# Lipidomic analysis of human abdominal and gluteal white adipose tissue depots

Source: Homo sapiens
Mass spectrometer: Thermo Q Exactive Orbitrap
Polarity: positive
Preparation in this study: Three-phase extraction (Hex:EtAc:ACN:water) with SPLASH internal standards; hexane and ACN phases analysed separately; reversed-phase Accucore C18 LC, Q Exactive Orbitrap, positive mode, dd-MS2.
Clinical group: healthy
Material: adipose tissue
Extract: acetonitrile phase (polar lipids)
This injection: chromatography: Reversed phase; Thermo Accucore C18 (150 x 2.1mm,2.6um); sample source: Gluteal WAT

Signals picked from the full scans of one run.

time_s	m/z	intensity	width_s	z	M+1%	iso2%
452	505.8927	4.6e4	21	-	-	-
452	424.2034	4.3e4	21	-	-	-
455	375.8449	6.5e4	149	-	-	-
458	431.3530	2.5e5	11	-	-	-
458	336.1293	8.9e4	211	-	-	-
458	492.4425	7.5e4	11	-	-	-
458	256.9626	5.1e4	128	-	-	-
458	349.0609	4.0e4	29	-	-	-
460	449.3579	2.3e5	35	-	-	-
460	427.3792	1.8e5	24	-	-	-
460	444.4060	1.2e5	24	-	-	-
460	472.4377	1.1e5	29	-	-	-
460	752.5246	1.1e5	13	-	-	-
460	556.3653	1.0e5	24	1	49	-
460	561.3202	8.1e4	16	-	-	-
460	582.3809	7.5e4	13	-	-	-
460	514.3767	5.2e4	64	-	-	-
460	269.1754	4.9e4	40	-	-	-
460	296.2310	4.9e4	43	-	-	-
460	314.2777	4.6e4	48	-	-	-
460	280.2358	4.5e4	29	-	-	-
460	415.2125	3.9e4	19	-	-	-
463	661.5294	5.0e5	13	1	39	-
463	778.5399	2.5e5	21	1	61	-
463	512.5051	1.6e5	11	-	-	-
463	538.5207	1.6e5	11	-	-	-
463	470.4214	1.2e5	56	-	-	-
463	302.2332	4.8e4	32	-	-	-
463	760.8232	4.3e4	27	-	-	-
463	803.6001	4.0e4	11	-	-	-
466	425.3638	2.1e5	50	1	33	-
466	764.5456	1.3e5	24	-	-	-
466	307.1908	1.1e5	56	-	-	-
466	624.8486	1.1e5	253	-	-	-
466	719.8555	6.2e4	48	-	-	-
466	482.8560	4.6e4	16	-	-	-
468	461.3638	4.5e5	40	-	-	-
468	506.4220	2.6e5	37	1	33	-
468	352.3581	8.0e4	32	-	-	-
468	567.9123	6.4e4	16	-	-	-
468	463.3202	4.9e4	24	-	-	-
471	483.3457	6.3e5	37	1	30	-
471	790.5607	3.2e5	19	1	51	-
471	414.4317	2.5e5	32	1	29	-
471	535.4008	1.7e5	16	-	-	-
471	499.3208	1.2e5	32	1	36	-
471	337.2743	8.5e4	21	-	-	-
471	795.5164	8.2e4	16	-	-	-
471	452.2349	4.7e4	32	-	-	-
474	272.2226	4.9e4	43	-	-	-
474	651.3370	4.7e4	13	-	-	-
474	341.2695	4.5e4	13	-	-	-
476	687.5452	1.7e5	27	1	42	-
476	342.8693	4.8e4	24	-	-	-
476	360.8514	4.4e4	19	-	-	-
479	412.4158	1.4e5	16	-	-	-
479	730.5271	4.5e4	19	-	-	-
479	424.2034	4.1e4	11	-	-	-
479	770.8524	4.0e4	13	-	-	-
482	808.5139	3.5e5	11	1	50	-
482	561.1109	4.1e4	24	-	-	-
484	490.4026	1.4e5	13	-	-	-
484	257.1372	6.3e4	146	-	-	-
487	854.5705	2.3e5	11	1	52	-
487	802.5967	1.3e5	40	1	53	-
487	526.8652	6.7e4	112	-	-	-
487	853.5623	6.4e4	21	-	-	-
487	446.3487	5.1e4	37	-	-	-
487	326.2330	4.6e4	24	-	-	-
487	892.7983	4.4e4	48	-	-	-
490	355.2847	6.2e5	29	1	22	-
490	859.5345	6.2e5	8	-	-	-
490	929.5144	5.4e5	11	1	60	-
490	804.5553	3.8e5	32	1	54	-
490	530.4426	3.6e5	13	1	34	-
490	903.5040	3.0e5	8	-	-	-
490	545.3825	1.7e5	19	-	-	-
490	997.5021	1.5e5	13	-	-	-
490	568.4581	1.3e5	13	-	-	-
490	359.2055	9.6e4	361	-	-	-
490	861.5453	8.7e4	16	-	-	-
490	547.4926	8.0e4	32	-	-	-
490	666.4531	5.6e4	16	-	-	-
490	369.2640	5.5e4	29	-	-	-
490	271.1905	4.5e4	29	-	-	-
490	294.2410	4.3e4	19	-	-	-
490	315.1793	4.1e4	32	-	-	-
492	686.1829	1.1e5	11	-	-	-
492	558.4739	9.9e4	16	-	-	-
492	439.8167	5.4e4	75	-	-	-
495	762.5449	1.5e5	19	-	-	-
495	834.5303	1.3e5	16	1	54	-
495	355.0705	7.5e4	13	-	-	-
495	378.9013	6.1e4	141	-	-	-
495	409.2725	6.0e4	80	-	-	-
497	734.4979	4.4e5	13	1	44	-
497	766.5406	1.1e5	11	-	-	-
497	372.1367	1.1e5	366	-	-	-
497	279.1806	6.9e4	205	-	-	-
497	479.2629	5.1e4	58	-	-	-
500	878.5725	4.7e5	19	1	46	-
500	784.5139	4.2e5	13	1	44	-
500	467.3177	3.2e5	16	1	26	-
500	462.3622	2.6e5	16	-	-	-
500	445.3361	1.3e5	13	-	-	-
500	601.5230	1.2e5	59	-	-	-
500	490.3928	1.1e5	11	-	-	-
500	883.5283	1.0e5	19	-	-	-
500	371.1018	9.8e4	38	-	-	-
500	654.2484	8.4e4	11	-	-	-
500	476.3088	5.7e4	163	-	-	-
500	252.2175	4.9e4	66	-	-	-
503	852.5588	1.4e5	35	-	-	-
503	497.3615	1.0e5	40	-	-	-
503	295.2125	5.0e4	64	-	-	-
505	765.5144	1.8e5	13	-	-	-
505	305.9127	4.8e4	19	-	-	-
508	726.5053	3.7e5	16	1	38	-
508	546.4893	2.1e5	46	-	-	-
508	776.5212	1.5e5	11	-	-	-
508	475.3796	8.3e4	43	-	-	-
508	628.4981	6.3e4	40	-	-	-
508	651.3357	5.6e4	21	-	-	-
508	623.4540	4.7e4	29	-	-	-
511	576.4668	4.5e5	19	1	35	-
511	753.5247	3.8e5	27	-	-	-
511	782.4975	3.6e5	13	1	44	-
511	802.5368	3.3e5	22	-	-	-
511	569.3646	2.8e5	19	1	33	-
511	791.5293	2.6e5	13	-	-	-
511	804.4773	1.9e5	11	-	-	-
511	742.5392	1.6e5	24	1	51	-
511	585.3603	1.0e5	11	-	-	-
511	821.5113	9.9e4	19	-	-	-
511	421.3358	6.9e4	123	-	-	-
511	269.1751	6.8e4	27	-	-	-
511	373.2957	6.4e4	128	-	-	-
511	561.8662	6.3e4	96	-	-	-
511	401.2185	5.5e4	56	-	-	-
511	283.2270	5.5e4	83	-	-	-
513	978.8347	4.6e5	11	1	57	-
513	569.3859	4.2e5	16	1	31	-
513	971.7322	4.0e5	8	1	54	-
513	999.7664	2.5e5	8	-	-	-
513	564.4304	2.4e5	16	1	30	-
513	445.3682	1.7e5	21	-	-	-
513	425.2158	1.6e5	428	-	-	-
513	575.5046	5.9e4	19	-	-	-
513	494.3544	5.5e4	35	-	-	-
513	314.2776	5.5e4	33	-	-	-
513	615.4886	5.5e4	88	-	-	-
516	856.5859	1.2e5	16	-	-	-
516	514.3769	5.3e4	30	-	-	-
519	270.9782	1.3e5	264	-	-	-
519	558.4029	5.9e4	56	-	-	-
519	481.2849	5.8e4	11	-	-	-
522	820.5099	1.4e5	22	-	-	-
522	874.5573	8.5e4	14	-	-	-
522	730.4855	7.8e4	16	-	-	-
522	270.2149	7.5e4	277	-	-	-
522	527.3684	6.3e4	35	-	-	-
522	328.3215	5.7e4	33	-	-	-
524	339.2898	4.8e5	19	-	-	-
524	828.5526	3.1e5	22	1	55	-
524	775.5503	2.6e5	16	1	44	-
524	808.5147	2.4e5	19	1	41	-
524	494.5669	1.8e5	22	1	41	-
524	797.5315	1.7e5	19	1	57	-
524	846.5241	1.6e5	19	1	50	-
524	819.5140	9.9e4	16	-	-	-
524	641.3968	7.2e4	35	-	-	-
524	521.9925	6.2e4	35	-	-	-
527	890.5763	3.9e5	11	-	-	-
527	810.5292	3.6e5	14	1	54	-
527	738.5083	2.2e5	11	-	-	-
527	830.4938	1.3e5	24	-	-	-
527	417.3467	5.3e4	14	-	-	-
530	727.5775	1.7e5	19	1	49	-
530	698.5004	1.3e5	11	-	-	-
530	535.3998	9.4e4	41	-	-	-
530	530.4410	6.0e4	24	-	-	-
533	742.5640	3.5e5	11	-	-	-
533	397.3797	3.3e5	11	-	-	-
533	409.3110	1.6e5	11	-	-	-
533	351.0998	1.4e5	136	-	-	-
533	538.5572	7.7e4	11	-	-	-
533	579.4273	7.1e4	27	-	-	-
533	308.2801	5.7e4	184	-	-	-
533	860.5962	5.5e4	38	-	-	-
535	481.4738	1.1e5	24	-	-	-
535	383.3314	1.0e5	35	-	-	-
538	802.5368	4.8e5	13	1	58	-
538	257.1370	5.7e4	27	-	-	-
538	271.1904	5.4e4	11	-	-	-
541	812.5448	3.4e5	24	-	-	-
541	714.5076	2.6e5	16	1	45	-
541	635.5160	2.6e5	11	-	-	-
541	291.1952	5.7e4	38	-	-	-
541	412.8539	5.7e4	32	-	-	-
541	337.2356	5.2e4	30	-	-	-
